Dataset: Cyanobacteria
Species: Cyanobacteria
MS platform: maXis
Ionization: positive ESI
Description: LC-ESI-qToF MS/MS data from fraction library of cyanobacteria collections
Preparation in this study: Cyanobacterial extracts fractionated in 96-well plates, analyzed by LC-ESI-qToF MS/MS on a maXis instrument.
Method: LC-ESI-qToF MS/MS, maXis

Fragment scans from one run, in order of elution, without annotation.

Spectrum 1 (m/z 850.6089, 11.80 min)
MZ,Rel. Int. %
146.118,100
226.952,18
150.127,17
430.922,8
494.571,7
100.114,6
785.427,5
566.886,5
713.517,5
781.772,5
294.933,4
583.883,4
363.194,4
445.767,4
147.119,4
661.806,4
158.970,4
242.921,4
310.836,4
489.200,4
378.343,4
626.860,4
136.120,4
301.148,4
362.933,4
571.233,4
715.261,4
541.844,4

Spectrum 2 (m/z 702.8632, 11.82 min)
MZ,Rel. Int. %
430.914,100
226.951,86
158.963,64
362.925,37
498.908,32
698.989,31
566.882,30
699.485,22
335.177,19
265.960,17
345.153,16
363.930,15
453.230,14
634.874,13
193.119,12
271.102,11
699.444,11
289.105,9
321.161,9
637.409,9
192.078,9
328.321,9
364.927,9
346.243,8
499.891,8
537.898,8
567.878,8
159.966,8

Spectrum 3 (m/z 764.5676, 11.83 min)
MZ,Rel. Int. %
727.480,100
728.485,37
226.950,22
725.462,17
719.502,16
557.891,13
207.098,12
729.009,11
158.961,10
509.544,9
593.376,9
720.517,9
326.071,8
626.858,7
692.890,7
270.974,7
361.722,7
362.925,7
90.979,7
238.216,7
403.269,7
280.235,7
453.207,7
252.878,7
407.324,7
456.852,7
498.904,7
431.255,6

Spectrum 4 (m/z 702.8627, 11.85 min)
MZ,Rel. Int. %
226.951,100
430.911,80
362.923,49
158.965,35
566.893,27
289.099,18
498.899,17
335.177,15
699.483,15
364.244,14
431.913,14
454.208,13
321.165,13
363.926,12
700.553,12
227.951,10
170.061,10
580.361,10
292.006,10
326.174,10
369.193,9
379.187,9
698.984,9
302.076,9
327.076,9
579.353,9
251.052,8
271.072,8

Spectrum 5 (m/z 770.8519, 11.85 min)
MZ,Rel. Int. %
727.476,100
728.482,74
226.951,55
430.913,29
729.482,25
498.899,21
362.928,20
158.962,18
566.889,14
634.872,9
702.865,7
133.085,6
430.762,6
575.514,6
499.902,6
741.592,5
213.065,5
573.210,5
364.113,5
431.929,5
469.945,5
147.120,5
292.254,5
516.191,5
260.122,5
265.963,5
407.037,5
441.355,5

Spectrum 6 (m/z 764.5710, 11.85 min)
MZ,Rel. Int. %
727.478,100
728.482,28
226.951,19
593.372,10
705.508,7
594.392,7
719.511,6
378.928,6
327.076,6
729.494,6
229.142,6
215.124,5
718.023,5
409.273,5
563.838,5
761.397,5
698.505,5
702.864,5
265.969,5
728.013,5
216.933,5
493.317,5
701.538,5
391.911,5
521.127,5
579.282,5
721.520,5
317.931,5

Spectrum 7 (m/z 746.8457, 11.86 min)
MZ,Rel. Int. %
705.497,100
453.217,52
706.497,50
579.358,47
709.381,41
327.074,38
580.357,30
710.379,22
454.222,20
746.844,20
711.377,19
744.561,11
744.508,11
268.871,10
743.487,10
281.081,9
453.399,8
744.445,8
674.897,8
710.231,8
200.950,8
206.107,8
406.259,8
407.298,8
743.438,8
203.104,7
422.312,7
497.286,7

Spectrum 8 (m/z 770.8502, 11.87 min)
MZ,Rel. Int. %
728.482,100
727.477,80
226.950,50
498.904,43
430.911,32
729.482,21
362.926,18
634.881,16
158.963,14
566.877,12
227.947,10
698.454,8
722.575,7
730.497,7
256.913,7
262.117,7
472.371,7
482.359,6
185.054,6
279.096,6
449.277,6
768.057,6
768.596,6
364.927,6
419.760,6
425.385,6
728.638,6
730.353,6

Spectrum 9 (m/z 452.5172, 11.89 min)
MZ,Rel. Int. %
452.516,100
413.257,21
226.957,10
217.082,10
181.986,9
284.290,8
227.223,8
315.010,8
365.113,8
382.286,8
184.997,8
286.253,8
314.177,8
318.840,7
384.145,7
228.268,7
315.180,7
363.169,7
385.180,7

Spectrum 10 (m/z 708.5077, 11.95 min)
MZ,Rel. Int. %
495.266,100
663.454,62
551.326,49
226.952,37
708.507,35
496.270,35
705.492,27
664.458,25
607.384,22
706.490,21
439.206,20
552.324,18
327.076,17
665.453,15
704.446,13
608.393,13
106.954,11
150.896,11
440.207,11
197.094,10
227.959,10
453.324,10
706.700,10
355.687,10
216.915,10
372.156,9
173.074,9
706.562,9

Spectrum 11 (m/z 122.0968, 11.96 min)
MZ,Rel. Int. %
122.096,100
107.072,32
106.064,7
103.951,5
120.087,5
66.992,5
91.053,4
92.045,4
108.074,4
95.935,4

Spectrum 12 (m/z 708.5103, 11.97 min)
MZ,Rel. Int. %
495.264,100
708.511,88
551.327,58
663.454,55
496.268,41
439.205,38
664.457,33
607.391,23
552.330,18
383.134,15
705.491,13
497.267,11
440.213,10
608.388,9
706.480,8
553.332,6
362.926,6
384.144,5
226.948,5
665.468,5
706.584,5
327.080,4
609.392,4
233.117,4
304.902,4
404.937,4
227.959,4
504.967,4

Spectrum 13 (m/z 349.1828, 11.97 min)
MZ,Rel. Int. %
349.181,100
347.171,12
218.206,9
160.142,7
347.249,7
123.166,6
218.176,5
283.121,5
235.160,5
347.125,5

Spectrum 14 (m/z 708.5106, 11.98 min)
MZ,Rel. Int. %
708.512,100
495.266,96
663.449,71
551.326,62
664.454,40
496.268,34
439.202,25
607.390,17
552.332,16
497.273,13
440.206,12
608.395,7
553.339,6
665.455,6
226.952,4
430.912,4
454.225,4
158.963,4
383.137,3
706.499,3
362.930,3
498.287,3
705.483,2
500.861,2
384.144,2
123.097,2
200.960,2
291.211,2

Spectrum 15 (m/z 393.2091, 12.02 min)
MZ,Rel. Int. %
393.208,100
352.807,14
158.962,9
305.150,9
349.283,9
158.154,8
188.981,8
226.953,8
391.227,7
300.057,7
47.898,7
324.169,7
197.072,7
354.810,6
204.002,6
358.927,6
258.895,6
325.060,5

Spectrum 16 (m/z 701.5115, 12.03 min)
MZ,Rel. Int. %
701.511,100
321.167,56
226.952,52
430.912,45
158.965,20
698.490,18
698.990,15
362.927,14
322.167,13
498.904,12
495.258,8
453.213,7
685.439,7
294.938,6
432.932,6
191.793,5
312.306,5
566.890,5
227.955,5
289.102,5
699.500,5
109.015,5
422.222,5
567.996,4
335.187,4
337.149,4
401.926,4
699.968,4

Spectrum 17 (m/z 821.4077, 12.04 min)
MZ,Rel. Int. %
685.433,100
686.434,45
226.952,32
687.451,22
122.096,17
161.106,14
430.914,13
687.415,13
362.920,13
488.361,13
226.990,12
158.191,12
818.562,12
165.946,11
485.792,11
688.527,11
158.096,11
818.512,11
818.655,10
120.076,10
234.111,10
420.894,10
646.497,10
817.642,10
819.518,10
683.440,10
305.942,9
551.296,9

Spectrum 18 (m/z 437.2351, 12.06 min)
MZ,Rel. Int. %
437.235,100
435.338,15
371.158,11
434.288,10
184.886,10
301.174,9
423.445,9
407.186,8
435.293,8
277.141,8
320.865,7

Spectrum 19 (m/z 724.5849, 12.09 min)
MZ,Rel. Int. %
685.435,100
686.439,47
687.441,7

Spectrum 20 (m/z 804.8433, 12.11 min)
MZ,Rel. Int. %
146.118,100
226.951,35
430.911,31
147.122,17
362.923,17
498.902,14
566.897,14
294.934,12
634.872,11
463.024,11
637.914,11
341.895,11
147.091,10
352.889,10
735.483,9
137.105,9
227.953,9
411.189,9
454.248,9
452.278,8
500.915,8
144.081,8
801.607,8
409.298,8
434.410,8
705.503,8
270.974,8
472.900,8

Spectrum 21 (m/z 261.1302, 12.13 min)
MZ,Rel. Int. %
261.132,100
174.857,6
189.996,5
77.992,5
134.100,5
174.103,4
178.992,4
236.750,4
198.977,4
259.213,4
188.088,4
259.127,4
238.005,4
245.116,3

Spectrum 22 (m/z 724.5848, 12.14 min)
MZ,Rel. Int. %
685.435,100
686.439,34
687.443,9
724.594,3
705.503,2
707.503,2
267.158,2
226.948,2
381.346,2
453.219,2
689.240,2
721.614,2
686.327,2
583.008,2
641.371,2
721.457,2
299.184,1
251.046,1
612.606,1
643.381,1
706.507,1
498.816,1
677.793,1
703.443,1
163.144,1
337.084,1
371.182,1
524.638,1

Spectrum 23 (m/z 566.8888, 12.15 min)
MZ,Rel. Int. %
226.951,100
362.927,82
430.914,72
158.964,70
294.941,31
522.562,31
431.920,17
565.370,15
466.501,15
565.312,15
566.893,15
282.314,13
342.157,12
432.919,12
276.149,12
228.957,11
210.111,11
284.295,11
293.959,11
364.930,10
563.373,10
564.599,10
296.294,10
510.584,10
283.182,10
297.179,10
312.329,9
363.938,9

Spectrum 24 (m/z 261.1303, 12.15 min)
MZ,Rel. Int. %
261.131,100
259.076,10
134.942,5
231.904,5
188.977,4
259.123,4
159.806,4
183.119,4
259.150,3

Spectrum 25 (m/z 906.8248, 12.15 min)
MZ,Rel. Int. %
226.953,100
634.880,45
498.901,26
362.926,24
430.914,22
702.875,18
903.562,18
292.957,16
904.569,16
770.852,15
294.926,15
494.563,15
566.897,14
576.286,14
265.962,12
124.853,11
209.022,11
377.227,11
523.617,11
245.187,10
437.201,10
635.869,10
228.952,10
158.965,10
784.707,10
439.290,9
431.928,9
839.555,9

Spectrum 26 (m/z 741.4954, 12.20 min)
MZ,Rel. Int. %
741.493,100
351.176,24
226.949,24
469.911,16
739.487,15
265.965,14
158.961,13
158.986,12
737.554,12
430.909,11
685.433,11
406.744,10
517.027,10
227.954,10
570.335,10
362.922,9
321.161,9
522.608,9
739.989,9
333.017,9
499.952,9
242.882,9
366.144,9
454.840,9
536.900,9
417.324,8
676.383,8
197.983,8

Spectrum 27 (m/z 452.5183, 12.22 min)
MZ,Rel. Int. %
452.518,100
129.994,11
450.243,10
226.956,9
214.249,9
362.937,9
413.256,9
242.291,8
352.819,8
158.956,8
450.383,8
250.878,8
317.006,8
190.965,8
265.955,8
155.065,7
103.949,7
354.359,7
450.729,7
216.914,7
361.930,7
371.166,7
419.246,7
449.372,6
450.287,6

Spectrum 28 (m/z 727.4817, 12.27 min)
MZ,Rel. Int. %
727.482,100
685.435,16
686.435,13
226.954,5
642.369,2
687.444,2
498.905,2
524.819,2
707.527,1
488.843,1
430.908,1
158.968,1
421.202,1
634.667,1
569.341,1
725.602,1
395.332,1
724.588,1
420.883,1
294.953,1
563.203,1
679.364,1
218.916,1
715.990,1
187.143,1
284.291,1
674.006,1
725.254,1

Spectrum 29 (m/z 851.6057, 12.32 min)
MZ,Rel. Int. %
146.118,100
226.952,16
150.128,12
147.118,8
151.131,6
848.697,6
243.946,5
820.741,5
127.077,5
255.236,5
329.234,5
512.289,5
239.977,5
265.243,5
357.146,5
362.855,5
413.036,5
318.288,5
508.993,5
582.860,5
284.197,4
148.110,4
500.974,4
242.930,4
430.903,4
431.347,4
529.051,4
583.864,4

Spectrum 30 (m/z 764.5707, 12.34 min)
MZ,Rel. Int. %
727.482,100
728.485,33
719.523,23
593.366,20
453.219,16
430.919,15
158.965,14
226.954,12
223.096,10
354.877,10
439.313,10
441.018,10
226.897,9
692.886,9
251.198,8
558.894,8
717.497,8
215.119,8
406.966,8
488.883,8
124.036,8
477.412,8
262.137,8
601.196,8
207.092,8
334.921,8
535.294,8
562.825,8

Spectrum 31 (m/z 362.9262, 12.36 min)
MZ,Rel. Int. %
226.953,100
158.964,47
93.930,8
361.154,8
361.240,8
190.899,7
293.100,7
360.248,7
361.109,6
197.973,6
90.977,6
125.108,6
227.969,6
96.015,5
361.332,5
302.008,5
360.166,5
250.003,4
295.216,4
226.875,4
295.147,4
158.002,4
294.935,4
320.100,4
122.099,4
361.200,3

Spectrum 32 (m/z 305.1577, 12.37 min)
MZ,Rel. Int. %
305.157,100
303.143,13
303.117,10
236.138,8
235.134,7
164.989,4

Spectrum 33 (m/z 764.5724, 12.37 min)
MZ,Rel. Int. %
727.485,100
728.487,21
158.963,12
430.909,11
226.952,10
720.512,9
764.568,9
593.373,9
498.904,8
719.508,8
444.817,8
285.944,7
239.123,7
437.227,7
761.481,7
464.511,7
596.219,7
737.811,7
189.084,6
230.925,6
265.978,6
282.923,6
559.247,6
705.492,6
724.653,6
219.016,6
336.934,6
671.908,6

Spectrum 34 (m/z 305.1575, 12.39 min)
MZ,Rel. Int. %
305.159,100
303.121,10
303.154,9
289.141,6
213.014,5
303.110,5
198.913,4
271.116,4
76.999,4
303.103,4

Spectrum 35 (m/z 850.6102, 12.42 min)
MZ,Rel. Int. %
146.117,100
226.955,22
147.120,14
158.966,10
430.911,10
150.126,8
113.954,8
243.945,7
147.090,7
362.223,6
659.754,6
507.024,6
698.961,6
781.549,6
227.969,6
441.153,6
100.114,6
216.921,6
372.160,6
442.299,5
520.221,5
134.098,5
255.229,5
452.368,5
497.213,5
723.492,5
132.957,5
479.289,5

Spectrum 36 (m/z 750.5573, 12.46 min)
MZ,Rel. Int. %
705.500,100
750.557,57
579.357,53
706.503,51
453.216,43
327.077,30
454.218,26
709.388,26
580.362,25
226.952,21
710.375,12
328.080,12
158.963,11
746.855,9
747.842,8
707.513,8
711.373,8
430.917,8
456.886,7
682.411,7
748.583,7
634.912,7
388.947,7
419.255,7
684.437,7
494.586,7
422.967,6
653.317,6

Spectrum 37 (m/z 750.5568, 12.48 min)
MZ,Rel. Int. %
705.500,100
750.559,87
579.358,40
453.218,39
706.503,37
226.951,26
709.383,22
746.844,20
388.853,15
580.361,12
748.858,12
747.853,12
707.502,11
327.076,11
711.396,10
454.236,9
362.927,8
402.762,8
498.900,8
329.081,8
189.053,7
401.010,7
494.566,7
565.401,7
481.259,7
257.102,7
328.082,6
683.440,6

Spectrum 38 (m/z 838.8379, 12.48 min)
MZ,Rel. Int. %
226.951,100
430.911,29
702.864,27
362.928,25
566.889,23
634.878,21
158.965,19
227.956,18
122.097,12
771.502,12
294.944,11
136.110,11
431.907,10
838.828,8
770.850,8
567.895,7
498.905,7
137.112,6
727.492,6
122.115,6
397.031,6
515.261,6
770.914,6
772.497,6
704.823,6
133.076,6
240.087,6
265.961,5

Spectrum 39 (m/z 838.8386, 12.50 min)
MZ,Rel. Int. %
226.951,100
566.883,41
158.962,39
702.850,33
430.910,30
362.927,24
770.850,21
634.864,16
136.113,13
498.896,11
294.947,10
122.096,10
567.893,10
703.859,8
704.852,8
838.839,8
637.403,7
292.920,7
118.127,7
835.370,7
131.907,7
489.334,7
673.865,7
825.981,7
364.953,6
495.574,6
130.158,6
703.966,6
